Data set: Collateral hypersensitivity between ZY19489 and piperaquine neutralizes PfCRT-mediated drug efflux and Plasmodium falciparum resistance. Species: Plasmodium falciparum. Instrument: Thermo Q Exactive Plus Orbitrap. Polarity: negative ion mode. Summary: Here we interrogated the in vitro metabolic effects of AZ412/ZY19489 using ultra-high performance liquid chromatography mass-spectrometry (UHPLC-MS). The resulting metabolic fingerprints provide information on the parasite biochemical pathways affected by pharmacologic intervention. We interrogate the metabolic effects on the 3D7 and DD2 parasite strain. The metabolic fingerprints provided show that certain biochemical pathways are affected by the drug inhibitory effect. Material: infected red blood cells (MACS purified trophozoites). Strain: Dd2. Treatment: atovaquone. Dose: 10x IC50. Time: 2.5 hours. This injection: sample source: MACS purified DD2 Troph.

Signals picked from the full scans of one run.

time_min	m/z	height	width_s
17.96	429.279	8.3e4	9
17.96	512.334	7.2e4	5
17.97	360.162	6.9e5	7
17.97	257.151	8.4e4	8
17.97	540.366	7.7e4	6
17.98	256.119	2.9e5	6
17.98	566.455	2.7e5	6
17.98	522.356	1.6e5	6
17.98	495.309	9.0e4	7
17.99	439.319	2.8e5	8
17.99	471.308	1.6e5	9
17.99	454.329	1.1e5	8
17.99	526.387	1.0e5	6
17.99	307.240	1.0e5	7
17.99	334.166	9.8e4	9
18.00	423.288	2.9e5	11
18.00	636.497	1.7e5	5
18.00	497.324	9.2e4	14
18.00	441.298	8.6e4	8
18.01	437.303	6.9e4	6
18.02	469.366	1.8e5	8
18.02	294.244	8.9e4	6
18.03	296.260	1.4e5	6
18.03	327.193	1.1e5	30
18.03	442.207	8.7e4	5
18.04	507.345	3.9e5	7
18.04	370.223	1.3e5	7
18.04	306.193	1.2e5	20
18.04	465.298	1.0e5	9
18.04	409.344	7.7e4	10
18.04	273.171	7.6e4	8
18.04	290.198	7.0e4	13
18.05	275.075	1.4e5	6
18.05	403.298	9.6e4	7
18.05	254.104	9.4e4	6
18.05	356.281	9.1e4	8
18.06	398.032	3.7e5	5
18.07	316.169	8.4e4	8
18.08	308.128	5.7e5	6
18.08	321.154	1.5e5	6
18.08	286.130	1.2e5	6
18.08	335.147	1.2e5	6
18.08	347.181	1.0e5	5
18.08	488.288	1.0e5	5
18.08	334.180	9.9e4	13
18.08	318.156	7.5e4	6
18.10	264.161	3.3e5	7
18.11	324.183	2.5e5	7
18.11	293.115	2.2e5	5
18.11	284.151	1.9e5	19
18.11	271.131	1.1e5	5
18.11	276.182	7.6e4	8
18.11	361.264	7.0e4	7
18.12	284.115	1.1e5	6
18.12	373.235	9.6e4	10
18.13	252.088	1.7e5	6
18.14	509.361	2.3e5	7
18.14	318.185	1.8e5	6
18.16	293.140	2.3e5	6
18.16	310.239	1.4e5	7
18.17	300.146	1.0e5	44
18.19	343.261	5.1e5	12
18.19	299.271	3.9e5	8
18.19	282.244	2.9e5	7
18.19	345.277	1.4e5	8
18.19	340.250	1.1e5	6
18.21	405.283	5.9e5	5
18.21	427.318	1.1e5	7
18.21	382.258	9.0e4	5
18.21	404.287	7.2e4	5
18.22	301.214	2.9e5	16
18.22	291.172	1.2e5	6
18.22	328.286	8.5e4	11
18.23	281.224	7.6e4	10
18.23	271.155	6.9e4	20
18.24	316.177	3.9e5	6
18.24	326.234	2.2e5	6
18.24	285.256	1.4e5	4
18.24	517.423	1.3e5	5
18.24	254.104	1.1e5	6
18.24	529.423	1.0e5	7
18.24	584.538	9.9e4	5
18.24	417.280	8.0e4	6
18.24	531.438	7.7e4	6
18.25	511.412	2.3e5	6
18.25	370.224	2.2e5	6
18.25	567.475	1.6e5	5
18.25	404.300	1.5e5	8
18.25	541.423	1.4e5	5
18.25	527.407	1.3e5	8
18.25	344.281	1.2e5	6
18.25	403.304	8.6e4	6
18.25	350.269	8.5e4	6
18.26	591.509	1.9e5	5
18.27	351.266	5.7e5	6
18.27	443.386	2.6e5	6
18.27	380.248	2.4e5	7
18.27	543.438	1.8e5	5
18.27	360.240	1.7e5	16
18.27	388.292	1.5e5	8
18.27	542.454	1.2e5	6
18.27	418.277	1.1e5	6
18.27	583.470	9.4e4	9
18.27	458.349	9.1e4	8
18.27	482.206	8.8e4	6
18.27	352.247	7.8e4	9
18.27	330.265	7.7e4	6
18.27	526.459	7.2e4	5
18.27	581.454	7.1e4	8
18.28	366.263	6.3e5	8
18.28	317.208	2.9e5	6
18.28	404.227	1.9e5	5
18.28	351.034	1.5e5	5
18.28	457.365	1.1e5	8
18.28	319.138	1.1e5	5
18.28	321.154	1.0e5	5
18.28	269.151	8.5e4	8
18.28	499.449	7.9e4	6
18.28	597.413	7.5e4	5
18.28	432.219	7.1e4	6
18.28	252.197	6.9e4	8
18.29	527.443	3.1e5	4
18.29	541.386	1.5e5	4
18.29	403.231	9.1e4	5
18.29	524.407	6.9e4	7
18.30	485.324	5.1e5	4
18.30	348.201	4.6e5	5
18.30	428.314	4.2e5	7
18.30	353.049	3.7e5	5
18.30	497.433	3.6e5	7
18.30	541.350	3.2e5	5
18.30	522.355	2.3e5	5
18.30	347.205	2.3e5	5
18.30	284.270	2.1e5	5
18.30	485.360	1.7e5	3
18.30	508.412	1.5e5	5
18.30	318.193	1.3e5	8
18.30	376.157	1.3e5	6
18.30	339.182	1.1e5	5
18.30	553.459	1.1e5	5
18.30	439.282	1.0e5	5
18.30	278.154	9.1e4	5
18.30	346.172	7.3e4	6
18.31	347.168	5.3e5	6
18.31	284.253	2.7e5	2
18.31	466.329	2.7e5	5
18.31	485.288	2.2e5	5
18.31	447.299	2.2e5	5
18.31	471.308	1.4e5	6
18.31	471.345	1.4e5	5
18.31	255.124	1.1e5	6
18.31	375.161	1.1e5	6
18.31	259.122	8.2e4	6
18.33	295.155	1.3e5	7
18.33	357.162	7.8e4	6
18.33	265.156	7.6e4	6
18.33	371.060	6.9e4	4
18.34	272.187	5.7e5	21
18.34	484.304	2.4e5	5
18.34	565.460	1.9e5	8
18.34	465.309	1.2e5	5
18.34	286.202	1.1e5	8
18.34	314.270	7.8e4	12
18.34	324.143	7.5e4	6
18.35	453.371	8.8e4	8
18.37	347.181	2.0e5	5
18.37	329.170	1.3e5	4
18.37	372.203	9.9e4	9
18.37	316.169	9.5e4	6
18.37	610.191	7.8e4	8
18.39	297.182	1.6e5	11
18.39	331.186	7.2e4	5
18.40	316.213	3.8e5	8
18.41	323.162	8.5e4	6
18.42	468.309	6.9e5	4
18.42	298.943	6.4e5	4
18.42	539.335	2.1e5	6
18.42	287.198	1.9e5	9
18.42	256.229	1.4e5	7
18.42	533.394	1.3e5	7
18.42	415.210	7.5e4	6
18.42	543.366	7.2e4	13
18.43	284.151	4.8e5	6
18.43	507.345	4.6e5	6
18.43	480.345	3.2e5	5
18.43	469.293	2.9e5	6
18.43	540.366	2.6e5	5
18.43	330.177	2.5e5	7
18.43	473.324	2.3e5	6
18.43	457.329	2.0e5	10
18.43	527.371	1.6e5	6
18.43	497.324	1.4e5	6
18.43	427.355	1.3e5	7
18.43	452.314	1.3e5	5
18.43	454.329	1.1e5	6
18.43	284.253	1.1e5	7
18.43	386.256	1.0e5	12
18.43	513.319	7.4e4	9
18.43	459.308	7.1e4	7
18.44	359.166	4.4e5	6
18.44	523.340	3.7e5	10
18.44	449.303	3.2e5	5
18.44	524.371	2.1e5	6
18.44	511.340	1.9e5	6
18.44	484.340	1.5e5	6
18.44	493.329	1.3e5	7
18.44	481.293	1.1e5	6
18.44	495.309	1.1e5	6
18.44	513.282	8.6e4	3
18.44	566.455	8.5e4	11
18.44	479.313	7.8e4	7
18.44	262.122	7.5e4	6
18.45	308.148	6.6e5	8
18.45	360.162	5.8e5	6
18.45	456.309	5.2e5	5
18.45	424.092	3.0e5	6
18.45	403.173	2.5e5	6
18.45	404.169	2.3e5	6
18.45	485.324	2.3e5	6
18.45	485.341	1.9e5	6
18.45	400.235	1.6e5	9
18.45	499.303	1.5e5	6
18.45	282.136	1.3e5	18
18.45	324.122	1.2e5	6
18.45	509.324	1.2e5	10
18.45	399.360	1.2e5	6
18.45	373.181	1.1e5	6
18.45	611.315	1.0e5	5
18.45	761.618	1.0e5	3
18.45	610.319	9.4e4	4
18.45	552.403	9.3e4	5
18.45	508.340	9.2e4	6
18.45	336.161	8.3e4	5
18.45	724.415	7.7e4	3
18.45	413.299	7.1e4	5
18.46	452.267	5.9e5	5
18.46	338.271	5.1e5	6
18.46	470.324	2.0e5	6
18.46	537.355	1.6e5	9
18.46	374.178	1.5e5	7
18.46	529.349	1.4e5	6
18.46	358.170	1.2e5	5
18.46	538.350	1.2e5	7
18.46	482.361	1.1e5	6
18.46	553.350	1.1e5	6
18.46	522.392	8.7e4	5
18.46	565.423	8.5e4	4
18.46	402.177	8.5e4	6
18.46	483.308	8.3e4	11
18.46	513.355	7.2e4	13
18.46	521.324	7.0e4	11
18.47	495.345	4.5e5	6
18.47	434.303	3.7e5	5
18.47	526.387	1.4e5	6
18.47	284.294	7.8e4	8
18.47	512.371	7.6e4	10
18.48	303.193	1.1e5	9
18.49	267.172	2.3e5	7
18.49	538.387	1.4e5	8
18.49	542.382	7.1e4	8
18.50	274.167	7.1e5	7
18.50	489.296	1.5e5	4
18.50	364.196	1.5e5	5
18.50	315.175	1.2e5	7
18.50	340.177	1.1e5	46
18.50	356.187	7.2e4	5
18.50	352.286	7.0e4	6
18.52	481.329	2.4e5	6
18.52	322.164	1.2e5	5
18.52	527.444	9.1e4	6
18.52	364.160	8.9e4	5
18.53	345.189	5.5e5	5
18.53	483.345	3.1e5	5
18.53	555.330	1.4e5	5
18.53	555.366	1.1e5	5
18.53	260.187	8.2e4	8
18.54	441.334	4.0e5	6
18.54	455.350	2.9e5	5
18.54	356.281	2.0e5	4
18.54	321.183	1.5e5	8
18.54	499.449	1.0e5	6
18.54	384.276	9.7e4	4
18.54	466.282	8.8e4	5
18.54	430.204	6.9e4	4
18.54	402.212	4.2e5	5
18.54	453.444	2.3e5	8
18.54	252.125	2.1e5	11
18.54	401.216	2.1e5	5
18.54	593.382	2.0e5	4
18.54	260.151	1.9e5	11
18.54	278.153	1.3e5	5
18.54	539.371	1.2e5	6
18.54	324.255	8.8e4	9
18.54	468.345	7.6e4	17
18.54	359.183	7.6e4	4
18.54	360.202	7.2e4	6
18.55	252.197	3.1e5	5
18.55	369.277	3.1e5	7
18.55	328.286	2.3e5	6
18.55	301.214	1.9e5	19
18.55	362.198	1.6e5	7
18.55	525.409	1.6e5	4
18.55	497.361	1.3e5	11
18.55	326.162	1.3e5	21
18.55	406.280	1.3e5	7
18.55	271.167	1.3e5	6
18.55	312.146	1.1e5	5
18.55	331.180	1.1e5	5
18.55	339.193	8.2e4	7
18.55	539.424	7.8e4	3
18.55	250.158	7.6e4	4
18.55	306.185	7.4e4	5
18.55	264.124	7.4e4	18
18.55	368.172	7.3e4	7
18.56	367.297	2.6e5	6
18.56	481.310	2.1e5	5
18.56	348.182	1.8e5	7
18.56	358.278	1.7e5	5
18.56	320.151	1.1e5	6
18.56	429.334	7.5e4	10
18.56	352.250	7.1e4	5
18.57	451.319	1.7e5	6
18.57	327.266	1.4e5	5
18.57	307.240	1.3e5	5
18.57	293.140	1.1e5	14
18.57	495.418	1.1e5	6
18.57	333.196	9.1e4	5
18.58	353.282	6.5e5	9
18.58	340.286	1.8e5	5
18.58	468.309	1.7e5	5
18.58	342.266	1.3e5	5
18.58	313.120	1.0e5	5
18.58	338.162	7.8e4	32
18.58	314.271	7.2e4	7
18.58	336.255	7.1e4	5
18.58	277.133	6.9e4	4
18.59	301.177	5.5e5	5
18.59	937.243	3.8e5	7
18.59	304.177	3.1e5	7
18.59	344.167	2.0e5	8
18.59	285.182	1.6e5	14
18.59	343.171	1.6e5	8
18.59	314.162	1.5e5	9
18.59	468.118	1.3e5	5
18.59	536.371	1.2e5	8
18.59	257.140	1.1e5	5
18.59	452.314	1.1e5	6
18.59	386.178	1.0e5	7
18.59	313.178	1.0e5	5
18.59	251.166	9.6e4	4
18.59	436.319	9.2e4	5
18.59	400.308	7.3e4	7
18.60	293.188	1.8e5	6
18.60	345.196	1.2e5	5
18.60	297.960	7.8e4	4
18.61	354.266	3.6e5	10
18.61	251.177	2.5e5	6
18.61	520.377	1.3e5	4
18.61	385.182	1.0e5	9
18.61	535.318	8.7e4	5
18.62	421.308	3.6e5	4
18.62	281.140	1.6e5	5
18.62	292.155	1.1e5	11
18.62	337.250	8.1e4	14
18.65	352.177	4.2e5	6
18.65	267.208	2.9e5	5
18.65	296.223	1.1e5	4
18.65	324.146	1.0e5	10
18.65	453.334	8.2e4	15
18.66	351.266	5.8e5	6
18.66	298.167	4.0e5	4
18.66	438.287	2.2e5	5
18.66	439.319	2.0e5	11
18.66	372.251	1.8e5	6
18.66	381.277	1.8e5	14
18.66	312.230	1.6e5	5
18.66	276.160	1.6e5	11
18.66	439.355	1.5e5	11
18.66	475.280	8.8e4	5
18.66	261.198	7.1e4	6
18.67	453.298	4.8e5	5
18.67	440.303	1.0e5	5
18.67	475.355	9.7e4	5
18.68	296.151	2.7e5	6
18.68	333.154	2.6e5	5
18.68	454.330	2.4e5	5
18.68	368.318	1.8e5	6
18.68	471.308	1.5e5	5
18.68	333.219	1.3e5	5
18.68	491.350	1.2e5	5
18.68	454.282	1.1e5	5
18.68	332.158	1.1e5	5
18.68	456.298	1.0e5	6
18.69	266.140	6.9e5	5
18.69	528.355	5.4e5	4
18.69	335.170	4.4e5	5
18.69	470.324	4.1e5	5
18.69	525.355	4.0e5	6
18.69	473.324	2.7e5	3
18.69	256.192	2.6e5	6
